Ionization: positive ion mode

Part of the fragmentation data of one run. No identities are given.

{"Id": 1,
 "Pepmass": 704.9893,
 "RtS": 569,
 "moz": [99.0800, 117.0906, 157.1249, 186.1213, 203.0495, 283.2681, 329.1993, 377.2766, 701.3639, 702.0215, 702.5139, 702.9904, 703.0275, 704.9853],
 "abundance": [747, 1571, 651, 863, 613, 1993, 632, 651, 690, 1763, 977, 958, 843, 10000]}

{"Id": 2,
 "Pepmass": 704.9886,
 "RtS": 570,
 "moz": [137.1030, 159.1397, 186.1193, 196.1407, 208.1445, 267.1183, 283.2649, 284.2735, 295.0860, 390.3051, 663.5838, 701.4092, 701.5125, 704.9855],
 "abundance": [1582, 904, 876, 933, 989, 933, 2176, 848, 876, 1046, 1046, 1130, 904, 10000]}

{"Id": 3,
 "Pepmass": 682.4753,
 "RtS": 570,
 "moz": [99.0813, 109.1062, 269.8467, 273.1897, 283.2603, 342.2946, 401.2211, 401.2449, 645.4474, 679.4691, 679.5670, 680.2289, 680.4583, 682.4717],
 "abundance": [1134, 586, 605, 567, 1644, 737, 851, 1096, 832, 1096, 756, 624, 964, 10000]}

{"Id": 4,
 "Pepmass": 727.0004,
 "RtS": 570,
 "moz": [133.0851, 363.2380, 416.2743, 603.4073, 723.5668, 724.0031, 724.0485, 724.2507, 724.4911, 724.5701, 724.7439, 725.0530, 725.4902, 727.0084],
 "abundance": [1796, 1319, 1576, 1282, 1356, 2858, 2747, 2345, 1722, 1612, 3114, 1282, 1465, 10000]}

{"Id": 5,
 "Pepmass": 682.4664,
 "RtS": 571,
 "moz": [108.0851, 117.0923, 137.1070, 197.0812, 215.1562, 381.2502, 401.2332, 402.7739, 403.2427, 679.4584, 680.3603, 680.4906, 680.5070, 682.4669],
 "abundance": [1365, 1385, 998, 713, 876, 815, 2118, 794, 855, 1569, 754, 733, 896, 10000]}

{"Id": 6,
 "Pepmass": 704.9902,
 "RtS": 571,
 "moz": [101.0736, 206.1542, 208.1329, 211.0477, 283.2620, 302.1874, 411.3369, 622.7444, 683.1456, 702.0055, 702.1621, 702.5121, 702.9955, 704.9855],
 "abundance": [654, 741, 741, 654, 1460, 850, 697, 654, 762, 959, 893, 1808, 1743, 10000]}

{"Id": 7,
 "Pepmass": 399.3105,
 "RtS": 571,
 "moz": [115.9645, 131.0842, 146.0836, 171.1387, 173.0760, 197.0775, 258.9261, 289.1583, 379.0025, 396.9794, 397.1996, 397.2960, 397.3286, 399.3078],
 "abundance": [355, 367, 367, 343, 603, 355, 367, 296, 567, 272, 555, 1170, 969, 10000]}

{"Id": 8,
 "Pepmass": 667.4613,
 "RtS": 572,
 "moz": [215.8217, 253.1332, 272.1683, 296.0074, 309.2756, 311.2901, 325.2110, 357.2549, 623.8401, 664.4550, 665.4465, 665.5326, 665.9596, 667.4561],
 "abundance": [1057, 1000, 1028, 1028, 1115, 1658, 1028, 1000, 1057, 1257, 2428, 1057, 2057, 10000]}

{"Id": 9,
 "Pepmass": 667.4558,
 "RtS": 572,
 "moz": [115.0750, 157.1013, 175.1331, 215.1688, 233.1835, 244.1521, 283.2669, 311.2914, 562.3661, 656.9200, 665.4870, 665.5606, 665.9487, 667.4532],
 "abundance": [1194, 1008, 1220, 981, 1035, 981, 1565, 1432, 1114, 1220, 1486, 1617, 2202, 10000]}

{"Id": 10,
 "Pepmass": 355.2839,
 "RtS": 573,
 "moz": [114.0903, 121.0683, 123.0787, 154.0477, 168.0670, 188.9078, 223.1321, 284.2946, 307.1010, 309.3059, 353.1891, 353.3052, 353.3480, 355.2820],
 "abundance": [348, 637, 405, 386, 444, 425, 386, 348, 386, 502, 328, 386, 1525, 10000]}

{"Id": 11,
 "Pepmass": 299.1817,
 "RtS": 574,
 "moz": [91.0544, 117.0703, 239.1504, 281.1920, 283.1625, 299.1855],
 "abundance": [637, 606, 818, 545, 606, 10000]}

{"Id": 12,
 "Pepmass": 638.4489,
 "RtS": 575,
 "moz": [115.9558, 217.1067, 231.1669, 233.1758, 264.9961, 281.6918, 283.2592, 311.3005, 362.1637, 368.3199, 634.9084, 635.4214, 635.9702, 638.4479],
 "abundance": [516, 516, 726, 516, 532, 613, 1564, 581, 565, 516, 516, 2146, 693, 10000]}

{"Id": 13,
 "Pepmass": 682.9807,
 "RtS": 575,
 "moz": [257.0454, 267.1724, 283.2444, 283.2734, 329.1622, 403.2403, 649.6116, 679.4503, 679.9935, 680.4800, 680.5021, 680.9961, 681.3675, 681.4731],
 "abundance": [5000, 5000, 5000, 5469, 5469, 6561, 6095, 5155, 5934, 9063, 10000, 6561, 5782, 6095]}

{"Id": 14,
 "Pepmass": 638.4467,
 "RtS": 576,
 "moz": [80.9463, 283.2567, 284.2621, 391.2905, 431.1848, 595.0677, 601.6388, 635.1431, 635.4158, 635.5464, 635.9763, 636.4100, 636.4532, 638.4461],
 "abundance": [474, 1722, 521, 679, 474, 506, 584, 458, 458, 537, 1422, 458, 537, 10000]}

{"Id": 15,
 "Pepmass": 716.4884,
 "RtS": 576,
 "moz": [87.0442, 108.0856, 117.0927, 214.1406, 307.6881, 431.2670, 481.4796, 548.6654, 699.5203, 712.5062, 713.4678, 713.5584, 714.5115, 716.4851],
 "abundance": [1357, 2189, 1274, 997, 1163, 1136, 1025, 942, 969, 1440, 1080, 2881, 1357, 10000]}

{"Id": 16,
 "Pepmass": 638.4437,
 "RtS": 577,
 "moz": [186.1290, 239.0482, 283.2610, 311.1679, 409.2573, 635.4139, 635.4863, 635.8952, 635.9731, 636.4176, 636.4759, 636.5237, 636.9229, 638.4481],
 "abundance": [286, 305, 739, 258, 379, 517, 258, 258, 1025, 453, 517, 379, 397, 10000]}

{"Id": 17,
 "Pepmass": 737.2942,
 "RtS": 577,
 "moz": [232.1091, 233.1646, 268.1725, 273.1368, 365.2841, 474.3205, 569.3773, 570.3783, 571.3771, 716.4963, 734.0391, 735.3152, 735.5104, 735.6030],
 "abundance": [1064, 1064, 1322, 1259, 1548, 1032, 10000, 3999, 1032, 1646, 1451, 1032, 1516, 1097]}

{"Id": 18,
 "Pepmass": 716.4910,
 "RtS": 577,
 "moz": [167.1311, 228.8144, 273.1928, 283.2660, 293.1332, 319.8916, 363.0284, 365.9915, 369.9186, 419.2628, 493.3451, 713.5228, 714.5173, 716.4859],
 "abundance": [1287, 1188, 1453, 1453, 1122, 1782, 1122, 1287, 1387, 1617, 1683, 1188, 2805, 10000]}

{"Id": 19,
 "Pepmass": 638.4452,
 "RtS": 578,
 "moz": [183.1019, 195.8073, 255.2336, 283.2627, 311.2913, 351.2392, 357.2461, 383.2746, 524.4781, 635.4269, 635.9473, 636.4205, 636.4708, 638.4489],
 "abundance": [461, 538, 961, 1577, 1538, 538, 481, 577, 558, 1019, 904, 884, 1038, 10000]}

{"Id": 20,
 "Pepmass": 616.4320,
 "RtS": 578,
 "moz": [227.9257, 228.9103, 247.9317, 267.9434, 287.9460, 289.9408, 331.9546, 393.9696, 411.9827, 413.9795, 475.9915, 540.0104, 558.0162, 616.4409],
 "abundance": [4292, 3469, 3494, 3105, 2786, 3745, 4246, 3013, 2900, 2786, 4521, 10000, 2876, 7192]}

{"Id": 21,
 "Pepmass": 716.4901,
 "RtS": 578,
 "moz": [117.0919, 123.0458, 173.0752, 201.1283, 233.1787, 244.1724, 279.2091, 377.1991, 419.2530, 427.8077, 621.4258, 713.5406, 714.5535, 716.4925],
 "abundance": [844, 794, 992, 943, 1116, 819, 1116, 869, 918, 1141, 1067, 1389, 918, 10000]}

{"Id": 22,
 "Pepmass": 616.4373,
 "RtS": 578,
 "moz": [245.9347, 246.9180, 247.9305, 269.9379, 331.9541, 351.9559, 393.9665, 413.9769, 455.9889, 475.9912, 477.9918, 540.0016, 558.0101, 616.4342],
 "abundance": [2303, 2859, 2206, 2321, 2402, 2059, 3105, 2303, 2190, 2876, 2681, 5864, 2566, 10000]}

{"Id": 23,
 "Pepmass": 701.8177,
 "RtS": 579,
 "moz": [137.1063, 215.1478, 233.1734, 266.8381, 303.1541, 371.0117, 395.2452, 401.2243, 533.2694, 535.1465, 620.3835, 698.5539, 699.5820, 701.8157],
 "abundance": [2307, 1923, 1538, 1269, 1461, 1538, 1808, 1231, 1192, 1308, 1192, 1691, 1885, 10000]}

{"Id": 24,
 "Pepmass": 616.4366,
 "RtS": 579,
 "moz": [212.9148, 227.9284, 228.9075, 229.9207, 245.9362, 247.9338, 274.9318, 393.9720, 455.9883, 475.9908, 477.9921, 540.0074, 558.0128, 616.4344],
 "abundance": [1324, 1586, 1412, 1287, 1412, 1287, 1160, 2051, 1654, 1403, 1324, 5059, 1615, 10000]}

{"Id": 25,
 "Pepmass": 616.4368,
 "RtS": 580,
 "moz": [125.9908, 245.9379, 267.9404, 269.9363, 287.9546, 289.9391, 331.9529, 393.9719, 455.9860, 475.9983, 477.9864, 540.0081, 558.0208, 616.4359],
 "abundance": [2817, 5537, 2983, 3723, 4653, 3557, 4463, 3174, 4202, 4082, 4583, 8662, 3843, 10000]}

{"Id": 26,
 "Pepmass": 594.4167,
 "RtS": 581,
 "moz": [119.0875, 217.1030, 241.2070, 257.0433, 282.2802, 292.2673, 310.3190, 327.3369, 404.6938, 591.4020, 591.6415, 591.9420, 592.3974, 594.4224],
 "abundance": [712, 738, 764, 712, 1221, 967, 967, 764, 942, 1476, 1069, 1094, 865, 10000]}

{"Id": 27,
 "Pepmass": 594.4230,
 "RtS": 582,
 "moz": [89.0638, 133.0805, 153.0197, 153.9770, 196.0580, 209.0779, 311.0345, 313.2344, 375.1990, 527.9929, 591.3788, 591.5972, 591.7457, 594.4235],
 "abundance": [557, 994, 537, 596, 557, 656, 596, 596, 537, 696, 1093, 656, 636, 10000]}

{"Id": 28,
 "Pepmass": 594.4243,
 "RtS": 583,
 "moz": [155.0765, 283.1015, 283.2588, 284.2762, 340.1431, 396.2412, 455.3228, 533.4929, 570.9540, 587.4224, 591.3196, 591.3990, 592.5381, 594.4220],
 "abundance": [497, 688, 535, 707, 497, 535, 535, 516, 688, 612, 497, 880, 765, 10000]}

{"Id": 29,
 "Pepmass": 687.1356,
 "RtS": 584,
 "moz": [117.0951, 248.1666, 306.2020, 403.2379, 404.2457, 421.2488, 682.4211, 682.8579, 683.5358, 683.9955, 684.5518, 685.4395, 685.5505, 687.1375],
 "abundance": [1104, 1207, 1483, 2069, 1345, 1035, 1104, 1207, 1138, 1207, 2035, 1965, 2827, 10000]}

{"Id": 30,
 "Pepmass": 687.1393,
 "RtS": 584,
 "moz": [157.1019, 195.8019, 235.1616, 267.1842, 273.1903, 294.2033, 358.1006, 633.7184, 678.0373, 683.5310, 684.5494, 685.4467, 685.5538, 687.1376],
 "abundance": [1058, 2117, 1428, 979, 1138, 979, 1031, 1005, 1085, 3809, 2751, 3096, 2037, 10000]}

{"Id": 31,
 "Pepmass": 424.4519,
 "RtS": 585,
 "moz": [111.1148, 115.9692, 142.0205, 148.0205, 154.9609, 200.2030, 202.2182, 251.1312, 284.1446, 293.1420, 368.3268, 381.2380, 392.2977, 424.4506],
 "abundance": [553, 507, 553, 1175, 484, 1198, 553, 576, 692, 553, 507, 553, 668, 10000]}

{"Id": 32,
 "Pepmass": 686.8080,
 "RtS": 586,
 "moz": [108.0852, 157.1017, 166.1278, 175.1289, 235.1730, 251.1043, 302.2157, 403.2483, 409.2693, 683.4944, 683.5468, 684.5466, 684.6165, 686.7998],
 "abundance": [716, 716, 1923, 1207, 675, 716, 695, 1248, 736, 1268, 3210, 1697, 716, 10000]}

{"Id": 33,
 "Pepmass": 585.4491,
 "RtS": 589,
 "moz": [80.9498, 137.0572, 190.9135, 205.9555, 214.1490, 261.1324, 273.0222, 345.1475, 529.3811, 530.3963, 558.0081, 582.1405, 583.3600, 585.4492],
 "abundance": [392, 619, 235, 235, 204, 204, 204, 243, 259, 274, 596, 259, 321, 10000]}

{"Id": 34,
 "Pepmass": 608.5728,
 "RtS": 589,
 "moz": [101.0646, 114.1038, 261.1325, 282.2795, 283.2855, 306.2856, 352.3388, 353.3401, 437.0498, 580.5699, 605.4282, 606.4293, 606.5784, 608.5709],
 "abundance": [533, 564, 747, 10000, 1769, 427, 2119, 427, 472, 1189, 808, 518, 640, 2455]}

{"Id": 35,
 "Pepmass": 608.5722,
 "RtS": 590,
 "moz": [281.3011, 282.2808, 283.2857, 349.1842, 352.3311, 353.3319, 580.5822, 581.5774, 590.5624, 591.5709, 604.9024, 605.3797, 605.4224, 608.5753],
 "abundance": [1007, 10000, 2158, 863, 3884, 1007, 3669, 3286, 2878, 1079, 1007, 1103, 1919, 7100]}

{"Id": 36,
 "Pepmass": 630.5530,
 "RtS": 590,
 "moz": [157.0858, 176.9763, 219.1430, 256.0825, 267.1628, 319.1893, 328.3257, 379.0499, 411.3618, 613.0141, 628.4218, 628.4958, 628.6116, 630.5560],
 "abundance": [781, 781, 983, 809, 1069, 1156, 809, 925, 4624, 867, 867, 983, 896, 10000]}

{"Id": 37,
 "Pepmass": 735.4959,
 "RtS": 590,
 "moz": [87.0422, 255.2292, 259.8528, 270.7153, 316.2306, 363.1877, 363.9168, 374.2421, 424.2726, 463.3215, 732.5423, 733.3817, 733.5090, 735.4971],
 "abundance": [1185, 1155, 1125, 973, 1155, 973, 1216, 973, 1094, 973, 1307, 1094, 2128, 10000]}

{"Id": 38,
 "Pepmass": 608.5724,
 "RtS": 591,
 "moz": [147.0025, 175.1336, 282.2798, 283.2771, 352.3356, 370.3427, 580.5709, 581.5947, 590.5610, 605.2548, 605.4167, 606.4112, 606.5969, 608.5671],
 "abundance": [1105, 1558, 10000, 3945, 3342, 1105, 2010, 1558, 1683, 1130, 1382, 1885, 4648, 7661]}

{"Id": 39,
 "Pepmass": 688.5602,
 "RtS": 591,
 "moz": [160.9801, 217.1026, 351.2598, 380.1682, 390.3093, 623.3268, 630.5453, 668.1243, 685.4276, 685.5309, 685.5711, 686.4310, 686.8004, 688.5577],
 "abundance": [692, 882, 623, 657, 1003, 657, 813, 623, 1435, 1505, 761, 969, 10000, 675]}

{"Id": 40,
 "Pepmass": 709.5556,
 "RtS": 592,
 "moz": [143.1078, 282.1827, 282.2685, 311.1821, 401.2290, 514.9647, 649.5269, 666.2109, 705.8148, 706.1017, 706.4636, 707.4908, 707.5232, 709.5620],
 "abundance": [1735, 1293, 986, 919, 1462, 952, 986, 1394, 1973, 1122, 2075, 1361, 1122, 10000]}

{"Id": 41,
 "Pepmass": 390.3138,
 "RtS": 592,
 "moz": [125.1370, 153.0758, 162.8995, 196.0730, 212.9868, 217.1056, 255.1601, 269.2624, 285.8175, 333.1516, 333.2186, 336.3577, 388.3347, 388.3752],
 "abundance": [7056, 10000, 5292, 4704, 5588, 9113, 7056, 4704, 6176, 7648, 5292, 6176, 6468, 5588]}

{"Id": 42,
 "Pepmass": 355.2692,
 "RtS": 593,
 "moz": [111.0837, 127.1078, 195.0669, 201.9688, 209.2509, 227.0170, 283.0888, 299.1458, 314.0100, 315.2044, 315.8448, 319.1092, 353.2661, 353.3535],
 "abundance": [3183, 2500, 3183, 2272, 2614, 2386, 2614, 2614, 2158, 2841, 3067, 2272, 10000, 4090]}

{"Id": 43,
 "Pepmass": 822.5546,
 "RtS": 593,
 "moz": [183.1130, 311.2820, 363.1976, 421.2185, 496.3395, 535.1421, 769.1841, 782.5419, 818.6240, 819.5925, 820.0894, 820.5928, 820.8912, 822.5652],
 "abundance": [1006, 917, 977, 977, 1450, 1006, 1332, 1065, 977, 2751, 2307, 4111, 1272, 10000]}

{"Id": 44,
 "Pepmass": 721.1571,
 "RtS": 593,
 "moz": [247.8282, 307.7075, 383.2840, 418.2703, 545.3832, 717.5031, 718.1707, 718.5020, 718.7106, 718.9899, 719.0320, 719.5131, 719.5746, 721.1541],
 "abundance": [1933, 2319, 1767, 2098, 1767, 2540, 1933, 3534, 1877, 2043, 3425, 3093, 2761, 10000]}

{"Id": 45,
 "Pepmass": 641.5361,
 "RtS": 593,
 "moz": [123.0368, 219.1510, 235.1340, 265.1721, 268.8105, 283.2654, 580.2725, 638.5121, 638.6707, 638.9371, 639.4161, 639.4725, 639.5240, 641.5364],
 "abundance": [754, 754, 986, 870, 956, 2406, 1044, 1072, 870, 1392, 898, 1072, 1102, 10000]}

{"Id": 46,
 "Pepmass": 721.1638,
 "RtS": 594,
 "moz": [101.0807, 117.0902, 195.1490, 284.2829, 311.2411, 353.2694, 380.2525, 409.2720, 670.4589, 717.4916, 718.0467, 718.5055, 719.0063, 721.1542],
 "abundance": [1191, 1361, 1156, 1123, 1191, 2551, 1497, 1734, 1361, 1530, 1123, 5442, 2312, 10000]}

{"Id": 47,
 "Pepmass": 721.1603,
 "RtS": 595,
 "moz": [186.1276, 195.1643, 195.8115, 197.1173, 325.2173, 331.2349, 353.2802, 563.3778, 718.5002, 718.5757, 718.9873, 719.5248, 719.5710, 721.1620],
 "abundance": [1168, 1282, 1311, 1111, 1083, 1367, 1909, 1196, 2023, 1225, 1482, 1140, 1083, 10000]}

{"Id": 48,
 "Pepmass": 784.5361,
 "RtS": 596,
 "moz": [275.1953, 286.9965, 476.3322, 721.1799, 726.1710, 781.5343, 781.6011, 781.7322, 782.3121, 782.5290, 782.5734, 782.7869, 783.0256, 784.5372],
 "abundance": [857, 1091, 883, 857, 883, 831, 1221, 857, 1663, 2520, 2078, 1923, 1663, 10000]}

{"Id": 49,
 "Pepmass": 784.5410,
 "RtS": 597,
 "moz": [117.0947, 267.0832, 311.2956, 390.3129, 391.2798, 642.8600, 740.0096, 776.7831, 781.5515, 782.0659, 782.2900, 782.5377, 782.8883, 784.5351],
 "abundance": [957, 988, 1111, 1173, 1142, 1204, 1019, 1080, 1296, 988, 2222, 3179, 1142, 10000]}

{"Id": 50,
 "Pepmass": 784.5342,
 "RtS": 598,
 "moz": [99.0824, 214.1375, 367.1135, 467.2956, 583.3891, 697.4956, 770.3302, 781.5920, 782.0220, 782.0578, 782.2852, 782.5400, 783.0294, 784.5363],
 "abundance": [1362, 848, 848, 1003, 874, 874, 1260, 1337, 1105, 1311, 3677, 3779, 1671, 10000]}

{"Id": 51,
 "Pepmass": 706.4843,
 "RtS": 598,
 "moz": [272.1124, 327.2108, 368.2541, 380.2568, 403.2037, 413.0051, 415.9373, 438.7961, 622.4257, 667.4722, 693.1547, 703.5121, 704.5190, 706.4798],
 "abundance": [598, 617, 561, 580, 561, 598, 673, 542, 580, 654, 617, 897, 934, 10000]}

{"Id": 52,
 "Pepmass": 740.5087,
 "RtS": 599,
 "moz": [115.0731, 159.1391, 207.0977, 335.2261, 340.7554, 467.3362, 512.6890, 679.4575, 724.2529, 737.3670, 737.4565, 738.5131, 738.7570, 740.5147],
 "abundance": [2156, 1652, 1284, 1514, 1376, 1376, 1697, 1467, 1973, 1790, 1422, 2708, 1422, 10000]}

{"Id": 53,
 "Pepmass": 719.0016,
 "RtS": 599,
 "moz": [101.0744, 115.9620, 189.0027, 231.1822, 407.2493, 460.3163, 460.8004, 628.8910, 663.4534, 715.5379, 716.5237, 717.4455, 717.4913, 719.0047],
 "abundance": [5128, 4872, 4231, 4103, 4872, 3974, 3974, 4103, 7051, 4615, 4487, 5513, 7821, 10000]}

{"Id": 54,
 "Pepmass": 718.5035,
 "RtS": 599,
 "moz": [101.0964, 157.1246, 243.1569, 293.2006, 333.2033, 496.2623, 525.3575, 663.4434, 664.4579, 715.5547, 715.6194, 716.0254, 716.6057, 718.5060],
 "abundance": [2370, 1906, 2783, 2009, 2062, 2216, 2833, 2629, 1958, 2576, 2783, 2062, 2165, 10000]}

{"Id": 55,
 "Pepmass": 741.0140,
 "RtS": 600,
 "moz": [101.0938, 371.2372, 395.2661, 403.0894, 491.3269, 721.9960, 737.4641, 737.5811, 738.0090, 738.5236, 738.7737, 739.0371, 739.2535, 741.0132],
 "abundance": [1656, 1051, 1114, 1338, 1083, 1306, 1497, 1242, 1114, 1816, 1338, 1784, 1688, 10000]}

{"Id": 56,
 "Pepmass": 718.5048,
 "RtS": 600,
 "moz": [383.1341, 384.4272, 426.4228, 439.2308, 490.8318, 495.2770, 583.8910, 663.4457, 695.2104, 699.4807, 715.6078, 716.0427, 716.5187, 718.5043],
 "abundance": [2064, 711, 803, 917, 711, 826, 803, 1284, 734, 941, 803, 848, 1445, 10000]}

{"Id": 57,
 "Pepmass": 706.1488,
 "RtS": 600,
 "moz": [215.1415, 223.0934, 261.1294, 267.1788, 311.2891, 371.2358, 378.1445, 389.2310, 652.4524, 700.9369, 702.5237, 703.4915, 704.2040, 706.1434],
 "abundance": [1267, 1130, 1027, 1507, 1267, 1507, 1301, 1438, 1233, 1027, 1164, 1472, 1746, 10000]}

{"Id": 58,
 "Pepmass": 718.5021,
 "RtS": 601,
 "moz": [156.0926, 311.2340, 327.0770, 345.2333, 383.1445, 439.2043, 481.1971, 495.2709, 552.3350, 663.4551, 715.5713, 716.1718, 716.5358, 718.4991],
 "abundance": [922, 867, 894, 1328, 1788, 1273, 894, 1084, 894, 1708, 1084, 894, 2086, 10000]}

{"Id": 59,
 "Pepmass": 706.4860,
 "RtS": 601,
 "moz": [157.1208, 157.1471, 185.1148, 248.1679, 286.8514, 311.2913, 321.2319, 322.2271, 325.2186, 341.1346, 561.3528, 703.4996, 704.4977, 706.4872],
 "abundance": [972, 1035, 1473, 941, 1442, 1066, 972, 941, 1943, 1003, 941, 3103, 2131, 10000]}

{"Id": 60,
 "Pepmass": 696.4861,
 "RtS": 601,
 "moz": [97.1027, 137.0597, 194.1244, 244.1579, 278.0138, 284.2682, 341.1989, 344.9028, 379.2262, 383.2221, 406.3357, 438.2805, 467.2282, 696.4962],
 "abundance": [2000, 3000, 1934, 1801, 1866, 2067, 2200, 3533, 2134, 2267, 1866, 4199, 2000, 10000]}
